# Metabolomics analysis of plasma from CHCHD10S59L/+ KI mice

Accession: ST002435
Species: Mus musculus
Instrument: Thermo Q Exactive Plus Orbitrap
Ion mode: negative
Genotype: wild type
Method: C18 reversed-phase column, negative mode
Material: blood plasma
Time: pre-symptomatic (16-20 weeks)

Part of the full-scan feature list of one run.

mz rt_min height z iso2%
830.594 14.33 2.0e5 1 -
636.389 14.34 7.6e5 - -
100.932 14.35 5.3e5 - -
119.034 14.35 1.8e5 - -
145.923 14.36 2.2e5 - -
585.358 14.36 1.9e5 1 -
117.918 14.36 1.3e6 - -
429.302 14.36 4.7e5 1 -
341.306 14.36 2.6e5 - -
421.297 14.37 2.4e5 1 -
560.330 14.37 2.1e5 - -
698.322 14.38 4.8e5 1 -
773.329 14.38 2.7e5 - -
224.129 14.38 2.4e5 1 -
850.547 14.38 2.1e5 1 -
217.952 14.38 2.0e5 - -
766.309 14.39 3.4e5 - -
654.309 14.39 4.9e5 1 -
377.273 14.39 4.6e5 1 -
173.926 14.39 3.7e5 - -
401.310 14.39 2.5e5 - -
117.918 14.40 1.3e6 - -
772.326 14.40 7.8e5 - -
640.293 14.40 3.7e5 - -
187.941 14.40 3.0e5 - -
622.374 14.40 2.3e5 - -
508.341 14.40 7.1e5 1 -
395.278 14.40 5.9e5 1 -
558.334 14.40 5.4e5 - -
256.156 14.40 3.0e5 - -
834.296 14.40 1.9e5 - -
840.314 14.41 3.2e5 - -
391.289 14.41 5.2e5 - -
223.181 14.43 1.1e6 1 -
442.167 14.43 3.4e5 1 -
384.162 14.43 3.3e5 - -
396.218 14.44 2.2e5 - -
589.154 14.45 4.1e5 1 -
595.426 14.45 2.8e5 1 -
369.214 14.45 2.0e5 1 -
601.444 14.45 3.2e5 1 -
385.192 14.45 1.1e6 1 -
459.196 14.45 1.0e6 1 -
453.179 14.45 7.9e5 1 -
527.184 14.45 6.7e5 1 -
533.456 14.45 5.6e5 1 -
521.167 14.45 5.2e5 1 -
610.392 14.45 2.9e5 1 -
669.431 14.45 2.6e5 1 -
663.414 14.45 2.5e5 1 -
731.403 14.45 2.2e5 1 -
301.239 14.45 2.0e5 1 -
594.397 14.45 2.0e5 1 -
737.419 14.45 2.0e5 1 -
663.159 14.45 1.9e5 - -
595.171 14.46 3.9e5 1 -
184.915 14.46 3.0e5 - -
353.164 14.46 2.8e5 - -
373.237 14.47 4.5e5 - -
441.224 14.47 2.4e5 1 -
657.142 14.47 2.1e5 - -
403.164 14.47 3.4e5 - -
494.259 14.48 5.3e5 - -
399.255 14.48 3.5e5 1 -
447.333 14.48 2.3e5 1 24
400.156 14.49 2.2e5 1 -
405.174 14.49 2.0e5 - -
281.143 14.50 2.3e5 - -
484.275 14.51 1.3e6 1 -
375.255 14.51 5.2e5 1 -
766.309 14.53 2.2e5 1 -
498.931 14.53 4.0e5 - -
242.176 14.53 2.1e5 - -
100.932 14.53 2.6e5 - -
698.322 14.53 2.5e5 1 -
678.436 14.53 2.5e5 1 -
608.319 14.53 2.2e5 - -
840.314 14.54 2.5e5 1 -
830.593 14.54 2.0e5 - -
173.926 14.54 3.6e5 - -
114.933 14.55 6.6e5 - -
351.255 14.56 6.5e5 1 -
440.890 14.56 2.7e5 - -
508.877 14.56 2.0e5 - -
594.379 14.57 5.7e5 1 -
100.925 14.57 4.8e5 - -
650.869 14.57 2.5e5 - -
704.452 14.57 2.1e5 1 -
373.237 14.57 3.8e5 1 -
802.562 14.57 2.0e5 - -
396.892 14.58 2.0e5 - -
718.857 14.58 1.9e5 - -
517.284 14.59 3.6e5 - -
453.272 14.59 2.6e5 1 -
410.177 14.59 3.2e5 - -
683.158 14.60 2.3e5 - -
395.230 14.61 2.1e5 - -
653.475 14.61 4.9e5 1 -
327.255 14.61 4.5e5 1 -
585.487 14.61 3.0e5 - -
411.207 14.62 1.4e6 1 -
485.212 14.62 1.3e6 1 -
479.195 14.62 8.8e5 - -
102.956 14.62 5.0e5 - -
615.170 14.62 4.3e5 - -
621.187 14.62 4.1e5 1 -
647.458 14.62 3.1e5 1 -
689.175 14.62 3.0e5 1 -
715.445 14.62 2.9e5 1 -
379.180 14.62 2.6e5 1 -
789.450 14.62 2.3e5 1 -
563.506 14.62 2.3e5 - -
114.989 14.62 2.1e5 - -
662.424 14.62 2.0e5 - -
553.199 14.62 8.3e5 1 -
426.172 14.62 2.7e5 1 -
431.175 14.62 2.0e5 1 -
721.463 14.62 2.8e5 1 -
117.918 14.63 1.1e6 - -
547.182 14.63 5.4e5 1 -
355.265 14.63 5.2e5 1 -
564.262 14.63 3.8e5 - -
480.198 14.63 2.1e5 - -
429.180 14.63 4.2e5 1 -
724.442 14.65 3.2e5 - -
692.452 14.66 6.8e5 1 12
468.183 14.66 3.3e5 - -
751.145 14.66 2.0e5 - -
295.175 14.66 4.1e5 - -
331.265 14.70 6.4e5 1 -
361.167 14.70 9.8e5 1 -
529.304 14.70 4.8e5 - -
596.289 14.70 2.5e5 - -
114.933 14.72 5.9e5 - -
497.142 14.73 1.9e5 - -
429.155 14.74 2.7e5 - -
754.489 14.74 2.1e5 - -
146.960 14.75 4.3e5 - -
97.930 14.76 2.3e5 - -
498.291 14.77 2.7e5 1 -
512.270 14.77 2.3e5 - -
582.379 14.78 4.5e5 - -
832.537 14.78 2.3e5 - -
114.989 14.79 1.9e5 - -
146.960 14.79 4.1e5 - -
327.255 14.79 3.8e5 1 -
834.552 14.81 3.9e5 - -
313.239 14.81 4.7e5 1 -
830.593 14.81 2.4e5 - -
307.265 14.82 3.4e5 1 -
114.933 14.82 6.3e5 - -
553.285 14.82 2.1e5 - -
114.989 14.84 1.9e5 - -
100.925 14.85 5.0e5 - -
467.287 14.85 1.9e5 1 -
433.334 14.86 2.6e5 1 -
515.269 14.86 1.3e6 - -
100.932 14.86 2.6e5 - -
583.256 14.87 2.4e5 1 -
516.272 14.88 3.6e5 - -
159.946 14.88 2.0e5 - -
830.521 14.90 2.9e5 - -
537.290 14.90 2.7e5 - -
736.521 14.90 3.0e5 - -
850.547 14.90 1.9e5 - -
599.288 14.91 5.7e5 - -
667.276 14.91 2.2e5 1 -
532.304 14.91 9.5e5 1 -
353.270 14.92 1.9e5 1 -
465.305 14.93 4.0e5 - -
802.562 14.93 2.7e5 - -
328.904 14.94 2.3e5 - -
355.322 14.94 9.9e5 1 -
437.307 14.95 5.6e5 1 -
173.926 14.95 4.5e5 - -
644.852 14.95 2.5e5 - -
100.925 14.96 5.2e5 - -
114.933 14.97 6.7e5 - -
115.907 14.97 3.1e5 - -
385.939 14.97 2.1e5 - -
115.932 14.98 3.0e5 - -
343.995 14.99 2.1e5 - -
146.960 15.00 4.8e5 - -
97.930 15.00 2.0e5 - -
718.857 15.00 3.3e5 1 -
632.250 15.01 2.4e5 - -
786.844 15.02 2.0e5 - -
100.932 15.03 2.5e5 - -
497.278 15.04 9.4e5 - -
104.953 15.04 1.9e5 - -
428.188 15.05 4.0e5 1 -
691.190 15.05 2.6e5 1 -
753.160 15.05 1.9e5 1 -
413.223 15.06 5.9e5 - -
481.210 15.06 5.1e5 1 -
555.215 15.06 4.8e5 1 -
419.240 15.06 7.8e5 1 -
487.227 15.06 6.1e5 1 -
448.138 15.06 5.1e5 - -
549.198 15.06 4.4e5 1 -
431.195 15.06 3.9e5 - -
617.185 15.06 3.8e5 - -
412.193 15.06 3.1e5 1 -
238.932 15.06 2.3e5 - -
114.989 15.06 2.2e5 - -
351.252 15.07 1.3e6 1 -
564.262 15.07 5.7e5 - -
666.454 15.07 2.6e5 1 -
381.196 15.07 2.3e5 - -
623.202 15.07 3.4e5 - -
515.122 15.07 3.0e5 - -
470.198 15.08 4.3e5 - -
685.173 15.08 2.4e5 1 -
113.988 15.09 6.4e5 - -
115.907 15.09 2.7e5 - -
653.303 15.10 9.7e5 - -
117.924 15.10 5.2e5 - -
499.254 15.10 2.8e5 1 -
100.932 15.10 2.7e5 - -
224.129 15.10 2.0e5 - -
375.294 15.11 5.4e5 1 -
736.140 15.11 2.0e5 1 -
568.363 15.15 1.3e6 1 7
666.061 15.15 5.5e5 1 -
596.394 15.15 2.1e5 - -
636.351 15.15 2.2e5 1 -
309.280 15.18 5.1e5 1 -
409.206 15.18 3.0e5 1 -
134.894 15.19 2.0e5 - -
580.340 15.21 2.5e5 1 -
501.301 15.21 2.1e5 - -
724.456 15.22 4.1e5 1 -
860.567 15.22 3.7e5 1 -
802.562 15.23 3.3e5 - -
115.932 15.24 2.6e5 - -
409.312 15.24 2.1e5 - -
568.282 15.27 4.2e5 1 -
84.989 15.27 2.6e5 - -
629.252 15.27 2.3e5 - -
146.997 15.28 2.1e5 - -
628.249 15.31 7.3e5 - -
326.188 15.31 6.5e5 - -
100.925 15.31 4.9e5 1 -
830.593 15.31 2.3e5 - -
770.241 15.31 9.3e5 - -
696.236 15.31 5.8e5 1 -
832.212 15.31 2.9e5 1 -
858.553 15.31 5.6e5 - -
764.224 15.32 4.5e5 1 13
838.228 15.32 4.3e5 - -
537.290 15.32 4.1e5 1 -
237.117 15.32 4.1e5 - -
771.244 15.34 3.3e5 - -
859.556 15.35 3.0e5 - -
355.286 15.35 2.6e5 - -
466.308 15.35 2.2e5 - -
704.256 15.35 2.1e5 - -
479.302 15.35 2.0e5 1 -
97.930 15.36 2.3e5 - -
568.283 15.36 4.9e5 - -
393.172 15.36 2.8e5 - -
636.271 15.36 2.7e5 - -
341.270 15.40 2.4e5 1 -
97.930 15.41 2.0e5 - -
383.354 15.42 4.9e5 1 -
114.989 15.46 2.0e5 - -
564.346 15.50 8.8e5 1 14
866.557 15.51 1.9e5 1 -
100.925 15.52 4.4e5 - -
862.584 15.53 9.7e5 1 16
844.572 15.56 2.7e5 - -
417.341 15.56 4.4e5 - -
100.925 15.58 4.5e5 - -
114.989 15.60 1.9e5 - -
146.960 15.60 4.8e5 - -
861.572 15.65 5.9e5 - -
115.932 15.67 2.1e5 - -
840.542 15.68 1.8e5 - -
860.568 15.68 1.2e6 - -
817.545 15.69 8.0e5 - -
114.933 15.69 4.6e5 - -
568.283 15.70 2.3e5 - -
159.946 15.71 2.1e5 - -
115.932 15.73 2.0e5 - -
385.315 15.73 1.4e6 1 3
621.438 15.73 4.6e5 1 -
362.238 15.73 2.2e5 - -
554.316 15.76 6.4e5 1 -
114.933 15.79 4.8e5 - -
842.557 15.79 3.2e5 - -
115.906 15.79 2.6e5 - -
703.257 15.80 6.5e5 - -
696.236 15.80 6.4e5 - -
465.305 15.80 6.1e5 - -
764.224 15.80 5.3e5 - -
832.212 15.80 3.2e5 - -
629.252 15.80 2.4e5 - -
537.385 15.80 2.4e5 1 -
501.300 15.81 2.6e5 - -
765.227 15.82 2.0e5 - -
770.241 15.83 9.7e5 - -
628.249 15.83 6.2e5 - -
617.389 15.83 1.9e5 - -
568.282 15.83 4.0e5 - -
697.240 15.83 2.3e5 - -
847.592 15.86 3.2e5 - -
130.983 15.86 2.4e5 - -
217.952 15.87 7.4e5 - -
90.932 15.87 4.6e5 - -
173.962 15.87 2.8e5 - -
636.270 15.88 2.6e5 1 -
232.931 15.88 2.2e5 - -
704.256 15.88 1.9e5 - -
536.389 15.88 7.8e5 - -
187.941 15.88 7.8e5 - -
299.920 15.88 2.6e5 - -
771.244 15.89 3.5e5 - -
846.588 15.89 5.5e5 - -
84.989 15.89 2.8e5 - -
603.374 15.90 3.1e5 1 -
838.228 15.90 4.8e5 - -
269.213 15.90 2.0e5 - -
100.925 15.91 5.5e5 - -
146.923 15.91 2.1e5 - -
515.288 15.94 3.9e5 - -
568.283 15.94 3.1e5 - -
744.565 15.96 2.0e5 - -
97.930 15.99 2.5e5 - -
745.552 16.02 3.5e5 1 -
819.561 16.02 2.6e5 - -
405.194 16.02 2.4e5 - -
338.210 16.03 4.0e5 - -
537.385 16.05 2.2e5 - -
97.930 16.05 2.0e5 - -
114.989 16.07 2.0e5 - -
115.907 16.07 2.4e5 - -
117.924 16.08 4.9e5 - -
90.932 16.11 4.6e5 - -
100.932 16.14 2.0e5 - -
844.573 16.16 5.2e5 1 -
114.933 16.18 3.9e5 - -
146.960 16.20 5.1e5 - -
113.988 16.21 6.5e5 - -
391.226 16.21 2.7e5 - -
117.924 16.22 5.0e5 - -
159.946 16.22 2.0e5 - -
173.925 16.23 5.6e5 - -
114.933 16.26 4.1e5 - -
89.023 16.29 4.5e5 - -
511.329 16.29 2.1e5 - -
519.391 16.29 1.4e6 1 9
92.928 16.30 2.0e5 - -
747.567 16.31 2.8e5 1 11
100.925 16.32 6.3e5 - -
130.983 16.32 3.0e5 - -
376.928 16.33 3.6e5 1 -
617.390 16.34 2.6e5 1 -
117.924 16.34 8.2e5 - -
668.458 16.34 6.0e5 1 -
100.925 16.36 1.0e6 - -
515.278 16.36 4.5e5 1 -
772.596 16.36 3.1e5 1 -
535.386 16.37 9.7e5 - -
281.143 16.37 8.1e5 1 -
114.933 16.37 7.2e5 - -
554.316 16.37 6.8e5 1 -
224.129 16.37 5.8e5 - -
309.175 16.37 5.7e5 1 52
425.259 16.37 4.6e5 1 -
551.404 16.37 4.6e5 - -
353.201 16.37 4.1e5 1 27
405.193 16.37 2.9e5 - -
562.297 16.37 2.9e5 - -
397.227 16.37 2.6e5 - -
101.923 16.37 2.4e5 - -
393.172 16.37 2.2e5 - -
547.234 16.37 2.1e5 - -
501.269 16.37 2.1e5 1 -
103.919 16.37 2.0e5 - -
89.023 16.37 1.3e6 - -
221.947 16.37 1.1e6 - -
132.942 16.37 1.0e6 - -
110.975 16.37 9.1e5 - -
265.148 16.37 9.1e5 1 -
293.180 16.37 8.7e5 1 -
483.279 16.37 8.6e5 1 -
256.156 16.37 7.4e5 1 -
61.987 16.37 6.9e5 - -
465.305 16.37 6.4e5 1 -
179.055 16.37 6.1e5 1 -
145.923 16.37 5.7e5 1 -
133.923 16.37 5.5e5 1 -
157.011 16.37 3.9e5 - -
351.252 16.37 3.8e5 - -
99.005 16.37 3.7e5 - -
134.894 16.37 3.7e5 - -
496.274 16.37 3.6e5 - -
114.989 16.37 3.5e5 - -
323.221 16.37 3.4e5 - -
84.989 16.37 3.3e5 - -
